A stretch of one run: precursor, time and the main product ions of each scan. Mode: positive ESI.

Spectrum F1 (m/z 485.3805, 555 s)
123.116; 7,
157.105; 6,
165.090; 8,
215.068; 7,
301.124; 7,
332.851; 8,
350.315; 7,
361.175; 7,
386.152; 11,
400.273; 7,
435.259; 6,
449.323; 6,
454.323; 6,
482.317; 7,
482.803; 7,
483.263; 11,
483.523; 7,
485.379; 100

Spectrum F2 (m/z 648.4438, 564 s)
123.085; 13,
177.095; 11,
187.069; 9,
226.950; 10,
245.129; 9,
246.046; 9,
320.181; 10,
335.277; 10,
350.170; 10,
401.253; 10,
503.299; 10,
544.306; 10,
586.263; 10,
627.443; 10,
645.266; 15,
645.392; 11,
646.498; 16,
648.443; 100

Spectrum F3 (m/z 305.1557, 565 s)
185.921; 6,
249.152; 7,
266.867; 6,
267.905; 8,
299.878; 6,
302.147; 6,
303.108; 6,
303.137; 13,
305.156; 100

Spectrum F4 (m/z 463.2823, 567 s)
141.126; 21,
165.085; 18,
175.103; 18,
182.005; 21,
193.047; 17,
220.942; 17,
242.278; 30,
243.290; 24,
374.107; 17,
387.248; 22,
393.157; 17,
410.850; 24,
420.316; 17,
431.782; 16,
442.258; 20,
460.273; 26,
460.341; 16,
463.278; 100

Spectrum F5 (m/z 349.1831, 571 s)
124.080; 6,
129.989; 8,
185.157; 7,
202.080; 6,
204.111; 9,
216.943; 7,
242.279; 6,
243.936; 7,
248.976; 7,
276.065; 6,
306.159; 6,
312.372; 7,
318.711; 8,
346.828; 6,
347.029; 6,
347.128; 9,
347.175; 10,
349.183; 100

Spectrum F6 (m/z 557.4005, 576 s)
242.241; 5,
258.183; 5,
284.908; 5,
291.157; 6,
327.260; 6,
422.354; 5,
469.193; 6,
478.046; 6,
483.178; 7,
497.382; 6,
510.409; 6,
516.285; 7,
524.485; 5,
554.407; 7,
554.456; 6,
555.296; 6,
555.361; 5,
557.400; 100

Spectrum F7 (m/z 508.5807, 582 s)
120.085; 11,
130.123; 11,
135.119; 10,
181.195; 10,
189.023; 9,
189.056; 9,
211.215; 8,
227.127; 9,
237.115; 11,
262.899; 11,
306.891; 15,
344.302; 10,
362.924; 10,
424.177; 9,
461.183; 9,
505.289; 10,
506.301; 11,
508.582; 100

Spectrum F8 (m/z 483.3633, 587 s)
127.116; 4,
129.988; 4,
196.118; 4,
200.953; 3,
226.958; 4,
232.131; 4,
268.144; 5,
346.207; 4,
411.727; 6,
418.894; 4,
449.298; 3,
470.778; 3,
480.372; 4,
480.550; 44,
481.263; 36,
481.397; 3,
481.553; 23,
483.365; 100

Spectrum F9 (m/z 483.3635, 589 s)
109.100; 7,
201.046; 8,
213.044; 9,
242.289; 9,
243.123; 8,
254.280; 8,
256.293; 7,
270.306; 7,
285.137; 9,
412.765; 8,
424.726; 7,
441.295; 12,
467.273; 7,
480.546; 70,
481.262; 100,
481.434; 9,
481.551; 57,
483.361; 60

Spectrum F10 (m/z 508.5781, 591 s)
175.069; 7,
185.041; 6,
255.138; 8,
261.034; 7,
265.166; 8,
270.315; 7,
270.338; 7,
288.941; 6,
341.170; 7,
414.783; 7,
424.201; 6,
435.246; 7,
437.396; 6,
438.241; 7,
438.401; 10,
451.790; 7,
505.278; 6,
508.584; 100

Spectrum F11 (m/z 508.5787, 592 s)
103.038; 7,
129.076; 10,
211.119; 9,
224.951; 8,
254.144; 9,
284.294; 14,
302.251; 8,
314.885; 10,
339.056; 10,
373.218; 9,
383.185; 8,
437.358; 8,
439.150; 10,
444.872; 8,
487.321; 8,
505.317; 10,
505.363; 12,
508.580; 100

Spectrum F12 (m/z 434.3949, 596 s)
149.817; 2,
158.962; 2,
179.103; 2,
216.925; 2,
226.959; 2,
227.951; 2,
252.880; 2,
289.177; 2,
296.877; 2,
334.046; 2,
351.201; 2,
382.075; 2,
401.328; 2,
415.247; 3,
415.741; 2,
431.306; 3,
431.781; 2,
434.396; 100

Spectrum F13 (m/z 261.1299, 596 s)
163.798; 6,
173.938; 6,
187.060; 6,
224.000; 4,
259.079; 8,
259.118; 7,
259.282; 11,
261.129; 100

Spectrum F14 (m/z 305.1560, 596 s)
89.121; 7,
109.102; 8,
164.152; 9,
175.008; 6,
177.169; 7,
222.982; 8,
235.236; 7,
291.262; 9,
303.106; 6,
303.151; 9,
303.196; 7,
305.158; 100

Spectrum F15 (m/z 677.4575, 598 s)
136.084; 7,
197.979; 8,
200.953; 11,
208.111; 8,
226.950; 8,
263.109; 10,
278.179; 7,
287.164; 7,
367.263; 8,
405.214; 8,
475.123; 9,
512.349; 7,
533.347; 8,
539.413; 7,
642.933; 8,
647.862; 7,
674.508; 10,
677.461; 100

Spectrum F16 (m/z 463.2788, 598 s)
156.072; 67,
158.972; 81,
186.095; 55,
222.980; 66,
224.018; 66,
242.290; 100,
251.082; 63,
256.960; 60,
297.114; 56,
329.674; 75,
346.159; 59,
363.266; 59,
389.224; 56,
394.211; 79,
397.256; 55,
423.145; 56,
430.241; 55,
460.299; 96

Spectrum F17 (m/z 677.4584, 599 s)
133.984; 5,
158.966; 8,
206.121; 8,
226.951; 14,
249.143; 5,
252.893; 5,
253.171; 5,
288.928; 6,
431.390; 6,
472.891; 6,
510.878; 6,
607.447; 5,
613.333; 8,
659.435; 7,
673.317; 6,
674.536; 7,
675.472; 9,
677.461; 100

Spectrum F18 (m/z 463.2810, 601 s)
158.961; 67,
207.128; 78,
232.125; 80,
239.235; 88,
242.283; 80,
247.221; 73,
270.321; 73,
290.228; 65,
363.187; 87,
371.181; 80,
393.201; 65,
408.458; 70,
423.215; 90,
429.243; 100,
459.796; 85,
460.454; 75,
461.145; 70,
461.253; 88

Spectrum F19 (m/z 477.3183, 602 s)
135.004; 65,
184.891; 68,
235.760; 56,
303.201; 73,
309.191; 69,
311.175; 69,
321.276; 63,
343.262; 66,
407.309; 82,
410.758; 87,
441.276; 100,
444.288; 74,
458.402; 56,
474.382; 71,
474.465; 58,
477.315; 66

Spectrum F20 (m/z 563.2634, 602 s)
203.906; 5,
226.954; 7,
362.923; 10,
420.226; 7,
421.237; 12,
422.239; 7,
430.912; 10,
458.213; 5,
461.202; 7,
476.219; 12,
477.224; 10,
503.243; 19,
504.239; 10,
507.271; 5,
535.264; 30,
536.269; 10,
561.316; 7,
563.263; 100

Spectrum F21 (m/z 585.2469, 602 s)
158.959; 9,
174.030; 11,
226.948; 19,
306.285; 9,
306.905; 12,
311.922; 11,
314.285; 10,
370.332; 11,
430.901; 11,
470.893; 10,
483.215; 10,
484.176; 12,
501.250; 11,
544.370; 10,
582.391; 14,
582.915; 13,
583.402; 10,
585.250; 100

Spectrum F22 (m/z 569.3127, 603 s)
157.105; 10,
158.964; 15,
226.951; 21,
329.240; 9,
362.928; 12,
381.309; 9,
413.347; 9,
430.910; 12,
437.420; 9,
453.140; 9,
527.410; 10,
536.818; 9,
566.303; 10,
566.611; 13,
567.299; 13,
567.386; 9,
567.443; 14,
569.314; 100

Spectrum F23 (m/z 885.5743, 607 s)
301.139; 4,
413.265; 35,
414.267; 9,
415.271; 5,
466.536; 3,
493.543; 3,
493.672; 3,
494.563; 28,
495.297; 100,
495.569; 17,
496.303; 42,
496.573; 3,
497.310; 9,
509.406; 3,
536.323; 3,
743.428; 3,
816.013; 3,
885.572; 7

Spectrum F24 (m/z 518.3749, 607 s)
249.072; 19,
268.299; 10,
270.315; 26,
305.126; 45,
361.193; 76,
362.194; 20,
417.254; 30,
418.259; 19,
451.378; 16,
452.376; 12,
466.815; 11,
473.318; 100,
474.316; 38,
474.375; 10,
485.253; 10,
485.796; 10,
494.322; 12,
515.254; 11

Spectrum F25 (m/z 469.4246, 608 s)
149.026; 6,
149.128; 5,
163.144; 5,
210.094; 5,
210.114; 5,
223.836; 5,
227.189; 5,
237.228; 5,
243.283; 5,
249.064; 5,
283.184; 6,
305.124; 7,
377.370; 6,
451.408; 12,
452.418; 15,
466.532; 82,
467.536; 65,
469.423; 100

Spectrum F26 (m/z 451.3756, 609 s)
144.132; 4,
192.185; 5,
214.251; 7,
283.204; 7,
283.840; 5,
293.167; 4,
306.284; 6,
338.341; 4,
371.182; 5,
413.264; 20,
414.267; 8,
430.194; 6,
431.872; 6,
435.357; 5,
446.255; 4,
448.769; 6,
449.197; 4,
451.373; 100

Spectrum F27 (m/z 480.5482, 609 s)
59.992; 4,
107.964; 3,
140.002; 3,
142.161; 5,
186.899; 4,
228.261; 3,
356.333; 3,
394.258; 3,
418.110; 4,
420.344; 3,
444.265; 4,
446.781; 4,
449.279; 4,
464.471; 4,
474.306; 4,
477.350; 4,
478.263; 3,
480.547; 100

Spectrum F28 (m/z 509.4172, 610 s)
125.131; 1,
306.890; 1,
506.379; 1,
507.326; 4,
507.810; 2,
509.417; 100

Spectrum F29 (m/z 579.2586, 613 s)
75.033; 11,
226.950; 19,
406.216; 9,
421.238; 18,
422.248; 12,
478.266; 10,
503.246; 56,
504.248; 16,
505.211; 13,
505.254; 17,
506.265; 12,
507.269; 18,
508.280; 9,
509.407; 12,
535.264; 29,
536.264; 12,
576.422; 13,
579.257; 100

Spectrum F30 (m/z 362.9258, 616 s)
126.905; 12,
151.099; 8,
158.962; 56,
217.890; 12,
226.952; 100,
229.101; 8,
258.074; 9,
281.064; 10,
307.152; 9,
321.738; 8,
323.719; 8,
326.216; 10,
359.236; 8,
360.164; 13,
360.326; 20,
360.659; 9,
361.137; 13,
361.230; 10

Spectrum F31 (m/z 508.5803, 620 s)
221.188; 3,
226.949; 3,
232.852; 2,
237.182; 3,
239.961; 3,
282.846; 2,
293.214; 3,
308.890; 3,
405.293; 4,
414.829; 3,
429.291; 2,
437.232; 3,
438.230; 3,
441.313; 3,
464.501; 2,
492.547; 3,
506.565; 3,
508.582; 100

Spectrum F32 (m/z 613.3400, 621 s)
135.001; 11,
192.078; 9,
209.209; 9,
226.947; 10,
247.132; 9,
265.211; 8,
285.113; 9,
288.230; 8,
395.389; 9,
401.368; 9,
473.822; 10,
487.229; 9,
557.539; 9,
560.513; 8,
570.424; 10,
611.367; 11,
611.435; 22,
613.340; 100

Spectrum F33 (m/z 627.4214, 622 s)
121.114; 9,
191.176; 8,
252.876; 9,
257.096; 9,
297.103; 9,
305.237; 8,
332.215; 9,
349.268; 8,
501.304; 10,
575.502; 10,
582.115; 8,
587.259; 11,
623.365; 9,
623.484; 8,
624.630; 9,
625.386; 9,
625.437; 10,
627.422; 100

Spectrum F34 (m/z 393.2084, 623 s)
105.066; 6,
158.966; 7,
184.891; 5,
192.177; 7,
305.149; 5,
329.676; 7,
335.885; 5,
351.287; 5,
358.226; 6,
373.156; 6,
375.756; 5,
391.205; 6,
391.276; 9,
393.208; 100

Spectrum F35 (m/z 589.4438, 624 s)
142.063; 7,
200.958; 6,
226.956; 6,
247.204; 6,
252.879; 10,
342.269; 6,
344.660; 6,
389.290; 7,
395.100; 6,
439.186; 7,
456.833; 10,
482.228; 7,
525.293; 8,
551.049; 6,
568.462; 8,
587.265; 13,
587.432; 15,
589.443; 100

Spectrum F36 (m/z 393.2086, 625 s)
149.025; 6,
158.961; 6,
190.973; 5,
293.969; 5,
314.169; 6,
321.327; 7,
323.766; 7,
349.856; 5,
355.256; 5,
375.289; 5,
391.186; 5,
391.271; 10,
393.210; 100

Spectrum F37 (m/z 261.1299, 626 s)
91.897; 6,
160.801; 6,
238.893; 4,
248.092; 5,
259.104; 6,
259.225; 4,
259.285; 11,
261.132; 100

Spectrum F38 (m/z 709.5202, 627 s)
158.963; 6,
205.039; 7,
215.150; 9,
226.952; 16,
237.145; 9,
301.086; 6,
311.185; 7,
427.105; 8,
437.325; 8,
507.366; 45,
508.372; 17,
509.376; 9,
620.408; 8,
667.488; 7,
706.501; 10,
707.460; 11,
707.517; 8,
709.525; 100

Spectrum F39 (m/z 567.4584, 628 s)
158.966; 5,
226.951; 11,
227.201; 2,
294.939; 7,
362.926; 13,
430.915; 18,
431.910; 3,
441.318; 3,
547.318; 2,
560.565; 2,
561.506; 2,
562.362; 2,
562.436; 2,
563.854; 2,
565.254; 3,
565.358; 4,
565.417; 4,
567.460; 100

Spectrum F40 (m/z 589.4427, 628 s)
128.042; 4,
156.074; 4,
158.958; 4,
173.077; 7,
184.891; 4,
199.094; 3,
229.192; 4,
261.133; 4,
334.173; 3,
368.305; 4,
456.821; 3,
463.303; 3,
525.237; 6,
525.294; 6,
526.250; 6,
574.487; 5,
587.388; 4,
589.444; 100

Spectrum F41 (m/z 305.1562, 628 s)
149.022; 5,
207.136; 5,
231.088; 4,
238.908; 5,
239.915; 5,
287.160; 4,
303.105; 4,
303.128; 11,
305.156; 100

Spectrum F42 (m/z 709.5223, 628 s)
102.850; 11,
158.963; 10,
248.182; 11,
249.144; 53,
250.156; 10,
306.891; 10,
307.149; 10,
345.182; 15,
365.952; 10,
507.363; 44,
508.375; 24,
540.050; 10,
569.472; 9,
668.824; 10,
688.500; 12,
706.530; 13,
707.453; 14,
709.522; 100

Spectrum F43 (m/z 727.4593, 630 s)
141.088; 6,
158.966; 6,
170.111; 6,
171.933; 7,
226.950; 9,
252.869; 8,
318.874; 6,
320.868; 10,
389.290; 6,
456.833; 12,
560.499; 7,
657.384; 6,
657.425; 8,
658.435; 11,
685.432; 10,
686.432; 7,
696.550; 6,
727.461; 100

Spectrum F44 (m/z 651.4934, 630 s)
197.122; 10,
217.101; 11,
226.951; 19,
251.173; 10,
261.217; 9,
264.265; 13,
269.183; 10,
294.173; 10,
337.229; 10,
355.248; 9,
427.239; 9,
480.547; 9,
515.746; 9,
617.866; 9,
620.401; 10,
648.399; 11,
649.451; 21,
651.493; 100

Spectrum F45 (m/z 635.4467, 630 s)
126.153; 7,
130.887; 8,
177.051; 12,
226.953; 27,
354.150; 7,
362.923; 35,
430.913; 8,
567.458; 100,
568.463; 37,
569.305; 10,
569.461; 7,
591.308; 13,
599.413; 7,
632.453; 14,
632.513; 10,
633.426; 12,
633.470; 28,
635.447; 7

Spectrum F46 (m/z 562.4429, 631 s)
158.966; 4,
226.955; 10,
281.311; 3,
294.941; 6,
306.203; 16,
362.925; 5,
381.408; 5,
382.407; 4,
426.873; 4,
430.914; 8,
498.899; 3,
529.308; 5,
559.301; 3,
559.402; 3,
559.469; 3,
559.616; 4,
560.497; 38,
562.443; 100

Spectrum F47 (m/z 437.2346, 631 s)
184.887; 5,
243.122; 5,
248.279; 6,
252.876; 7,
286.010; 6,
320.858; 3,
320.885; 9,
321.099; 5,
351.103; 7,
369.179; 8,
373.167; 7,
393.183; 5,
429.414; 6,
434.755; 8,
435.265; 6,
435.315; 5,
437.234; 100

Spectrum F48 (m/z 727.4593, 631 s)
135.001; 7,
226.948; 9,
311.215; 7,
318.256; 7,
387.239; 8,
388.850; 8,
454.841; 7,
456.836; 8,
524.831; 21,
621.764; 8,
658.355; 7,
662.393; 7,
679.379; 7,
723.533; 9,
723.618; 7,
725.442; 11,
725.507; 8,
727.458; 100

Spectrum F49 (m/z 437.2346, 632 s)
155.013; 9,
165.012; 6,
184.888; 6,
189.128; 7,
223.059; 6,
268.047; 6,
271.142; 6,
298.252; 8,
315.089; 6,
331.166; 6,
353.123; 6,
362.346; 6,
371.158; 8,
371.830; 7,
434.263; 5,
435.331; 6,
435.460; 6,
437.233; 100

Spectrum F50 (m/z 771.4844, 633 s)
158.960; 21,
226.952; 47,
244.118; 10,
294.927; 13,
311.197; 10,
320.854; 17,
362.924; 28,
430.913; 53,
441.290; 10,
498.896; 24,
499.910; 15,
566.888; 26,
634.880; 12,
702.848; 10,
768.493; 12,
769.428; 13,
769.473; 10,
771.482; 100

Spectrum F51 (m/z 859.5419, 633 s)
158.964; 9,
169.077; 8,
226.953; 22,
259.078; 8,
264.708; 8,
265.965; 8,
270.995; 10,
441.296; 60,
442.300; 10,
522.593; 100,
523.596; 29,
524.593; 14,
546.389; 9,
586.751; 7,
590.818; 8,
793.531; 14,
855.574; 8,
859.538; 48

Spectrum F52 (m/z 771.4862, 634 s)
156.992; 7,
158.963; 21,
226.949; 35,
314.284; 10,
362.926; 16,
430.911; 23,
432.860; 8,
498.900; 19,
514.318; 8,
538.455; 8,
566.879; 15,
567.882; 9,
587.500; 9,
634.872; 13,
719.464; 8,
768.521; 8,
769.526; 14,
771.490; 100

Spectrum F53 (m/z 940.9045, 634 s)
129.991; 5,
158.966; 8,
174.934; 7,
200.960; 5,
226.014; 5,
226.949; 12,
233.931; 6,
284.961; 5,
362.928; 7,
494.587; 5,
509.570; 5,
522.595; 100,
523.312; 5,
523.597; 30,
525.609; 6,
605.891; 5,
937.612; 6,
937.807; 6

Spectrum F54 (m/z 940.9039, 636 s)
161.134; 4,
226.949; 10,
265.967; 6,
342.298; 4,
430.898; 4,
442.317; 3,
469.912; 4,
480.259; 3,
522.595; 100,
523.411; 3,
523.600; 56,
524.438; 4,
524.598; 18,
525.595; 6,
618.399; 4,
634.878; 4,
702.877; 4,
770.839; 4

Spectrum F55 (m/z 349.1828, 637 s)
103.037; 2,
126.977; 2,
147.995; 3,
158.961; 4,
159.101; 2,
168.074; 3,
195.126; 3,
218.175; 2,
226.955; 2,
227.198; 3,
289.146; 3,
315.195; 3,
318.167; 3,
319.695; 3,
347.123; 4,
347.165; 11,
347.324; 2,
349.182; 100

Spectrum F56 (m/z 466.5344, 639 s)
177.107; 6,
199.088; 6,
203.025; 8,
214.271; 8,
242.306; 7,
252.872; 7,
269.104; 8,
275.165; 7,
310.909; 7,
424.445; 11,
426.079; 7,
428.251; 6,
430.895; 7,
463.278; 27,
463.496; 8,
463.775; 23,
464.312; 12,
466.532; 100

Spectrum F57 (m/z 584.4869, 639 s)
107.972; 43,
120.993; 43,
158.973; 43,
173.078; 43,
221.136; 44,
247.213; 47,
255.299; 45,
270.310; 41,
275.188; 46,
289.196; 44,
309.882; 42,
436.212; 43,
441.317; 51,
503.122; 43,
569.433; 42,
581.609; 43,
582.369; 80,
584.483; 100

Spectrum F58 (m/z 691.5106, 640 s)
132.987; 10,
179.110; 8,
216.925; 8,
226.949; 13,
234.757; 8,
271.078; 14,
443.304; 8,
461.849; 8,
553.447; 9,
625.497; 8,
631.490; 19,
632.491; 9,
633.522; 8,
637.893; 9,
687.998; 9,
688.466; 11,
689.591; 8,
691.509; 100

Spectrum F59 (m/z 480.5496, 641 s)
242.275; 2,
250.255; 3,
254.276; 3,
256.300; 3,
267.107; 3,
270.312; 3,
301.908; 3,
364.981; 3,
413.267; 4,
432.376; 2,
441.296; 35,
441.408; 3,
442.299; 14,
443.290; 4,
454.033; 3,
478.433; 4,
478.781; 3,
480.551; 100

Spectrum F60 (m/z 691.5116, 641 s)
150.092; 11,
158.968; 8,
264.858; 10,
271.078; 26,
277.167; 9,
303.206; 8,
337.258; 9,
361.306; 8,
455.897; 9,
528.804; 9,
556.749; 13,
620.401; 9,
631.485; 23,
632.490; 18,
672.554; 8,
689.409; 12,
689.544; 14,
691.508; 100

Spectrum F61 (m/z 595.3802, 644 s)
159.114; 7,
173.076; 17,
184.885; 9,
243.127; 8,
254.285; 7,
256.996; 7,
284.866; 10,
362.920; 11,
469.242; 7,
492.542; 8,
511.887; 7,
525.288; 13,
547.285; 7,
573.405; 8,
591.558; 8,
592.455; 8,
593.440; 12,
595.379; 100

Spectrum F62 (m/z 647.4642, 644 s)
191.179; 12,
226.949; 13,
237.104; 8,
237.159; 9,
239.057; 8,
239.240; 8,
265.966; 8,
293.187; 8,
306.890; 10,
401.933; 8,
404.903; 9,
592.381; 8,
602.793; 10,
611.911; 8,
644.365; 10,
644.510; 8,
645.479; 9,
647.461; 100

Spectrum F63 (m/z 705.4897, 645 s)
158.941; 10,
158.961; 22,
226.947; 38,
247.204; 10,
325.069; 9,
362.926; 20,
363.941; 9,
364.852; 9,
400.840; 10,
430.912; 26,
440.203; 9,
498.901; 16,
533.335; 9,
613.251; 12,
701.380; 10,
701.528; 11,
703.543; 11,
705.487; 100

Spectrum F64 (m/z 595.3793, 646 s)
133.086; 9,
177.113; 8,
177.163; 8,
186.886; 7,
227.183; 8,
268.260; 8,
270.318; 8,
271.160; 9,
320.865; 16,
388.859; 7,
393.926; 8,
414.270; 11,
523.282; 12,
525.291; 22,
560.315; 8,
592.456; 8,
592.616; 13,
595.379; 100

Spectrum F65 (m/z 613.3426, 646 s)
193.163; 10,
214.114; 12,
269.955; 10,
308.893; 11,
310.886; 11,
320.138; 10,
330.237; 10,
346.313; 11,
458.225; 14,
513.372; 10,
519.972; 12,
542.338; 10,
544.379; 10,
552.255; 10,
592.820; 10,
610.404; 18,
611.403; 10,
613.337; 100

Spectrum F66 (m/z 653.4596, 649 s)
122.093; 5,
169.048; 29,
226.954; 8,
252.880; 5,
362.931; 4,
423.273; 4,
424.277; 4,
430.914; 6,
454.300; 4,
471.295; 4,
553.378; 7,
565.372; 26,
566.376; 9,
635.454; 4,
649.476; 4,
650.475; 7,
651.499; 30,
653.461; 100

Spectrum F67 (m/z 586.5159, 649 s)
105.069; 49,
158.965; 45,
164.919; 39,
173.074; 42,
188.034; 38,
243.126; 38,
273.065; 39,
275.226; 41,
278.219; 42,
315.183; 47,
381.092; 38,
430.923; 42,
441.321; 52,
533.476; 61,
535.215; 41,
551.340; 37,
552.425; 79,
586.517; 100

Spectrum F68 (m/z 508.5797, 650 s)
129.984; 2,
184.885; 2,
209.111; 1,
226.951; 3,
270.313; 1,
303.105; 1,
346.783; 2,
438.235; 2,
441.298; 11,
442.301; 2,
469.343; 1,
470.339; 2,
493.439; 1,
505.554; 2,
506.332; 1,
506.525; 2,
506.562; 2,
508.580; 100

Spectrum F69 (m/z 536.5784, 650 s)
122.095; 9,
176.139; 10,
181.063; 10,
188.098; 11,
226.949; 15,
265.962; 26,
284.291; 17,
296.321; 10,
311.250; 9,
430.904; 10,
457.185; 10,
492.551; 12,
494.973; 10,
507.292; 10,
533.452; 14,
534.315; 10,
534.440; 9,
536.579; 100

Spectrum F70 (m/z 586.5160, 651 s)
123.082; 27,
142.068; 38,
173.076; 38,
366.050; 28,
374.110; 42,
379.085; 36,
380.279; 28,
402.956; 29,
439.103; 32,
503.172; 28,
547.000; 37,
552.419; 66,
571.498; 30,
573.393; 30,
583.279; 34,
584.434; 36,
584.888; 30,
586.518; 100

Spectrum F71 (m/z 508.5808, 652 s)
142.935; 2,
232.135; 1,
254.143; 1,
254.282; 1,
256.300; 1,
257.303; 1,
439.138; 1,
439.298; 1,
441.296; 5,
442.294; 2,
447.797; 1,
469.332; 1,
505.293; 1,
505.456; 2,
506.397; 1,
506.450; 1,
506.557; 2,
508.580; 100

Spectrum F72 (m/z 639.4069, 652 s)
158.966; 10,
191.178; 8,
226.952; 11,
228.107; 8,
243.180; 10,
271.077; 8,
283.273; 10,
362.942; 11,
364.919; 8,
434.945; 8,
436.844; 8,
569.312; 21,
635.502; 12,
636.502; 18,
637.350; 8,
637.389; 9,
637.476; 21,
639.406; 100

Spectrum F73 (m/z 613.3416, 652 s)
155.068; 11,
157.119; 10,
158.963; 11,
187.147; 11,
226.950; 18,
307.284; 10,
320.283; 11,
474.930; 12,
491.295; 10,
546.448; 14,
552.488; 10,
552.876; 11,
566.558; 11,
574.651; 11,
610.453; 12,
610.495; 12,
611.464; 13,
613.339; 100

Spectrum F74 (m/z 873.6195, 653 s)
175.034; 14,
226.951; 75,
265.960; 27,
362.923; 20,
401.938; 22,
430.917; 20,
438.500; 39,
441.294; 66,
442.302; 21,
443.298; 18,
455.311; 100,
456.321; 39,
458.324; 14,
497.362; 16,
522.591; 14,
566.884; 36,
605.919; 15,
871.674; 19

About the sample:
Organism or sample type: Cyanobacteria
MS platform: maXis
Study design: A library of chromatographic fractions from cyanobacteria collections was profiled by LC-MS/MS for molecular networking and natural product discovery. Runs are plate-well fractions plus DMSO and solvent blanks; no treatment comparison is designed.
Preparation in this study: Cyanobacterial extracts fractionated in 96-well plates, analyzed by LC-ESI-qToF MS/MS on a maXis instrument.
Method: LC-ESI-qToF MS/MS, maXis
Data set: Cyanobacteria
